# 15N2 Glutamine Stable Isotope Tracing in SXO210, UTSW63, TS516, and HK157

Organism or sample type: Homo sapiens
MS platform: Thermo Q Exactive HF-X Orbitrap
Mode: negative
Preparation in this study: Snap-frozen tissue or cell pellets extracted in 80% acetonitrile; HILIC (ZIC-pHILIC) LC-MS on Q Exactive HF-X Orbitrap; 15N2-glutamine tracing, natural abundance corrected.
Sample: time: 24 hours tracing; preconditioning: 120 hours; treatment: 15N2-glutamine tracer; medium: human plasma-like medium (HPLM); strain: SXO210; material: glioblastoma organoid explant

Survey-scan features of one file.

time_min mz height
9.01 165.009 5.2e5
9.01 121.023 1.7e5
9.01 119.011 1.5e5
9.01 147.947 1.5e5
9.01 129.032 1.1e5
9.01 253.010 1.1e5
9.01 103.040 9.3e4
9.01 402.073 7.6e4
9.01 164.438 7.5e4
9.03 121.005 9.9e5
9.03 77.040 5.3e5
9.03 157.123 4.2e5
9.03 166.018 2.1e5
9.03 143.035 1.5e5
9.03 159.066 9.6e4
9.03 90.028 9.5e4
9.05 156.030 1.1e5
9.05 139.976 6.5e4
9.07 131.035 3.4e5
9.07 157.006 8.5e4
9.07 135.045 6.8e4
9.08 73.030 4.9e5
9.08 147.030 2.1e5
9.08 164.984 1.2e5
9.08 338.985 1.1e5
9.10 356.993 3.3e5
9.10 323.029 3.2e5
9.10 261.109 1.5e5
9.10 124.040 1.0e5
9.10 202.975 7.1e4
9.12 352.997 7.4e5
9.12 165.037 3.7e5
9.12 159.030 2.1e5
9.12 117.056 1.3e5
9.12 299.027 7.5e4
9.12 163.004 6.7e4
9.12 76.032 6.2e4
9.14 121.055 5.5e5
9.14 121.005 5.4e5
9.14 225.008 2.1e5
9.14 124.004 6.4e4
9.16 167.997 4.9e5
9.16 369.983 4.6e5
9.16 445.054 2.6e5
9.16 302.534 1.9e5
9.16 332.997 8.8e4
9.18 88.040 1.1e6
9.18 364.011 5.1e5
9.18 228.958 4.4e5
9.18 385.957 2.3e5
9.18 461.082 1.9e5
9.18 402.923 1.8e5
9.18 446.051 1.4e5
9.18 350.942 1.4e5
9.18 272.965 1.2e5
9.18 94.995 1.2e5
9.18 332.932 1.0e5
9.18 98.974 6.3e4
9.20 606.075 1.1e6
9.20 347.003 7.4e5
9.20 291.084 7.0e5
9.20 398.956 6.2e5
9.20 250.994 4.5e5
9.20 348.999 3.1e5
9.20 360.971 2.1e5
9.20 431.071 2.0e5
9.20 268.916 1.8e5
9.20 618.086 1.8e5
9.20 160.949 1.5e5
9.20 323.038 1.4e5
9.20 266.968 1.1e5
9.20 539.981 1.1e5
9.20 420.934 1.1e5
9.20 187.025 1.0e5
9.20 517.999 8.1e4
9.20 384.913 7.6e4
9.20 224.024 5.6e4
9.22 126.017 5.9e5
9.22 115.040 4.5e5
9.22 476.075 1.6e5
9.22 131.054 1.4e5
9.22 628.057 1.0e5
9.22 256.992 8.9e4
9.22 138.988 7.2e4
9.22 156.913 5.8e4
9.24 342.956 2.5e5
9.24 303.032 1.3e5
9.24 247.968 1.3e5
9.24 190.973 1.1e5
9.24 116.072 1.1e5
9.24 242.985 9.9e4
9.24 156.994 6.8e4
9.28 121.054 5.0e5
9.28 94.982 1.1e5
9.28 289.141 9.2e4
9.28 281.249 9.0e4
9.28 399.010 6.5e4
9.28 93.036 5.8e4
9.30 164.012 2.2e5
9.30 129.019 2.0e5
9.30 322.987 1.4e5
9.30 137.036 6.5e4
9.30 84.009 6.5e4
9.30 129.032 6.1e4
9.30 220.887 5.9e4
9.31 426.023 6.2e5
9.31 181.014 4.0e5
9.31 306.990 1.6e5
9.31 291.945 7.0e4
9.31 237.125 6.1e4
9.31 127.040 5.5e4
9.31 158.127 5.5e4
9.33 165.016 1.2e6
9.33 121.027 3.1e5
9.33 90.971 1.1e5
9.33 157.006 8.1e4
9.33 254.961 7.9e4
9.33 270.968 7.3e4
9.33 322.045 6.8e4
9.33 384.967 6.6e4
9.35 225.212 2.8e5
9.35 347.040 2.7e5
9.35 124.007 2.5e5
9.35 72.009 9.2e4
9.35 311.015 7.2e4
9.37 96.971 1.5e5
9.37 177.041 9.5e4
9.37 335.902 8.5e4
9.37 154.015 8.2e4
9.39 267.029 3.1e5
9.39 216.929 1.0e5
9.39 90.028 9.1e4
9.39 139.976 8.4e4
9.39 193.014 8.0e4
9.39 118.051 6.7e4
9.39 209.013 6.4e4
9.39 99.045 5.8e4
9.41 165.032 3.3e5
9.41 252.924 2.7e5
9.41 160.025 2.4e5
9.41 341.026 2.1e5
9.41 109.041 9.8e4
9.41 190.973 5.5e4
9.43 174.947 6.4e5
9.43 77.040 3.5e5
9.43 178.973 3.3e5
9.43 122.025 2.4e5
9.43 194.947 1.7e5
9.43 298.932 1.4e5
9.43 166.015 1.1e5
9.43 179.035 1.1e5
9.43 362.997 9.7e4
9.43 185.118 8.9e4
9.43 156.994 6.6e4
9.43 78.972 6.2e4
9.45 165.060 1.2e6
9.45 261.073 8.4e5
9.45 337.000 3.5e5
9.45 234.914 2.2e5
9.45 414.978 1.2e5
9.45 312.891 1.1e5
9.45 169.098 1.1e5
9.45 170.997 1.0e5
9.45 324.984 8.0e4
9.45 112.040 7.5e4
9.45 124.004 6.9e4
9.45 138.980 6.3e4
9.47 164.981 8.9e5
9.47 357.000 1.6e5
9.47 378.982 1.2e5
9.47 135.045 9.4e4
9.47 139.007 8.2e4
9.47 237.092 5.9e4
9.49 346.993 6.9e5
9.49 259.027 1.3e5
9.49 303.003 1.0e5
9.49 282.958 9.6e4
9.49 519.053 8.3e4
9.49 196.065 7.4e4
9.49 112.004 6.6e4
9.49 350.861 6.3e4
9.51 260.026 5.0e5
9.51 119.037 2.4e5
9.51 297.153 1.1e5
9.51 165.578 1.1e5
9.51 80.012 9.9e4
9.51 166.027 9.4e4
9.51 164.463 9.4e4
9.51 338.888 7.2e4
9.51 129.032 5.7e4
9.53 173.009 1.2e5
9.53 191.020 1.2e5
9.53 173.082 6.0e4
9.54 145.014 1.2e6
9.54 101.024 6.9e5
9.54 77.040 3.4e5
9.54 119.011 1.3e5
9.54 161.009 9.0e4
9.54 356.898 9.0e4
9.54 369.983 6.0e4
9.56 165.040 1.2e5
9.56 160.962 9.8e4
9.56 247.022 5.6e4
9.58 241.012 7.5e5
9.58 367.011 8.6e4
9.58 260.976 8.6e4
9.58 199.001 8.2e4
9.58 87.047 6.5e4
9.58 238.109 5.9e4
9.60 149.945 7.3e4
9.60 95.986 6.4e4
9.60 326.982 5.6e4
9.62 425.081 1.5e5
9.62 84.991 8.9e4
9.62 150.002 5.7e4
9.62 396.866 5.6e4
9.64 112.999 2.7e5
9.64 72.993 1.7e5
9.64 366.987 6.1e4
9.64 200.944 5.8e4
9.66 138.020 1.2e5
9.66 196.984 8.8e4
9.66 392.943 8.5e4
9.66 187.098 7.6e4
9.66 103.040 5.8e4
9.68 133.043 3.2e5
9.68 137.004 2.2e5
9.68 235.992 1.6e5
9.68 79.957 7.7e4
9.68 154.967 7.0e4
9.68 282.208 6.2e4
9.68 164.998 6.0e4
9.68 163.025 5.5e4
9.70 313.969 1.6e5
9.70 309.171 8.2e4
9.70 310.902 6.0e4
9.72 236.988 6.7e5
9.72 314.966 5.3e5
9.72 121.026 1.6e5
9.72 275.022 1.2e5
9.72 226.996 7.5e4
9.72 220.887 7.3e4
9.72 167.002 6.8e4
9.72 321.023 5.9e4
9.74 119.037 1.9e5
9.74 71.014 1.7e5
9.74 89.026 1.2e5
9.74 154.996 7.1e4
9.76 77.040 3.1e5
9.76 165.006 2.7e5
9.78 319.044 2.6e5
9.78 225.211 2.5e5
9.78 194.997 1.3e5
9.79 102.064 1.6e5
9.79 363.048 1.3e5
9.79 195.030 9.8e4
9.79 116.960 9.2e4
9.79 165.578 7.4e4
9.79 312.172 5.8e4
9.81 133.016 3.1e5
9.81 362.051 1.7e5
9.81 94.994 1.0e5
9.81 259.099 7.3e4
9.81 155.038 7.1e4
9.81 200.954 5.8e4
9.83 182.997 3.4e5
9.83 94.995 1.3e5
9.83 121.039 8.8e4
9.83 146.010 6.2e4
9.85 414.978 1.8e5
9.85 119.011 1.0e5
9.85 519.053 9.7e4
9.85 96.977 9.1e4
9.85 587.031 8.4e4
9.85 281.005 7.1e4
9.85 164.462 6.2e4
9.85 168.050 5.7e4
9.87 165.057 8.6e5
9.87 565.048 3.8e5
9.87 337.000 3.8e5
9.87 199.001 2.2e5
9.87 357.000 1.6e5
9.87 291.084 1.4e5
9.87 199.969 1.3e5
9.87 378.982 1.0e5
9.87 300.979 9.2e4
9.87 541.035 8.5e4
9.87 121.025 8.1e4
9.87 241.218 7.2e4
9.87 138.980 5.7e4
9.89 341.026 3.4e5
9.89 99.009 1.1e5
9.89 242.966 8.8e4
9.89 200.955 7.9e4
9.89 273.884 6.2e4
9.89 174.041 5.6e4
9.91 168.991 1.8e5
9.91 225.213 1.8e5
9.91 160.962 1.4e5
9.93 77.040 2.7e5
9.93 164.983 1.0e5
9.93 354.994 7.0e4
9.93 124.004 5.5e4
9.95 121.005 4.4e5
9.95 165.027 2.7e5
9.95 299.027 8.1e4
9.95 139.007 7.6e4
9.95 326.188 5.9e4
9.97 165.059 9.4e5
9.97 152.986 3.3e5
9.97 275.089 2.2e5
9.97 174.962 6.2e4
9.97 237.092 6.0e4
9.97 99.009 5.9e4
9.99 119.011 1.5e5
9.99 276.086 6.1e4
10.01 101.024 3.7e5
10.01 88.004 3.3e5
10.01 114.936 1.8e5
10.01 185.082 6.8e4
10.01 275.936 5.8e4
10.02 166.027 9.7e4
10.02 366.987 7.3e4
10.02 153.031 7.1e4
10.06 165.008 2.9e5
10.06 416.962 1.3e5
10.08 165.023 1.1e6
10.08 258.921 3.3e5
10.08 102.020 1.8e5
10.08 94.030 6.7e4
10.08 237.125 6.5e4
10.08 278.929 5.5e4
10.10 155.947 7.9e4
10.10 124.003 7.5e4
10.10 165.578 7.2e4
10.10 89.043 6.5e4
10.12 154.947 6.8e5
10.12 165.031 3.3e5
10.12 165.005 1.9e5
10.12 204.913 7.3e4
10.14 119.059 1.5e5
10.14 254.961 1.0e5
10.14 314.928 6.2e4
10.16 241.980 3.4e5
10.16 76.970 2.7e5
10.16 171.066 8.7e4
10.16 164.463 7.6e4
10.18 505.989 3.1e5
10.18 147.947 1.5e5
10.18 338.067 1.4e5
10.18 326.188 6.9e4
10.18 288.909 6.4e4
10.18 308.073 6.3e4
10.18 418.902 6.1e4
10.20 165.002 2.1e5
10.20 276.932 1.6e5
10.20 89.026 7.8e4
10.20 78.919 7.7e4
10.20 149.009 6.8e4
10.20 138.988 5.6e4
10.22 94.994 1.2e5
10.22 693.066 1.0e5
10.24 633.128 2.6e5
10.24 649.102 9.8e4
10.24 130.087 7.9e4
10.24 306.067 7.8e4
10.24 269.249 7.3e4
10.26 305.069 4.2e5
10.26 338.985 1.6e5
10.26 116.935 8.8e4
10.26 242.967 8.6e4
10.27 225.212 1.8e5
10.27 339.928 8.0e4
10.27 157.994 7.2e4
10.27 209.934 6.6e4
10.29 278.929 7.7e4
10.29 671.083 7.6e4
10.29 99.009 7.4e4
10.29 80.917 7.4e4
10.29 286.954 7.3e4
10.29 127.040 5.8e4
10.29 677.092 5.6e4
10.31 236.024 3.4e5
10.31 210.932 2.3e5
10.31 195.008 1.9e5
10.31 655.109 7.8e4
10.33 116.973 1.1e5
10.33 188.982 9.3e4
10.35 198.992 1.3e5
10.35 259.921 8.3e4
10.35 147.030 8.3e4
10.35 156.944 6.6e4
10.37 220.887 8.8e4
10.37 218.986 8.3e4
10.37 164.940 7.7e4
10.37 165.045 7.2e4
10.37 247.023 6.7e4
10.37 233.155 6.5e4
10.37 233.979 6.4e4
10.39 165.003 2.3e5
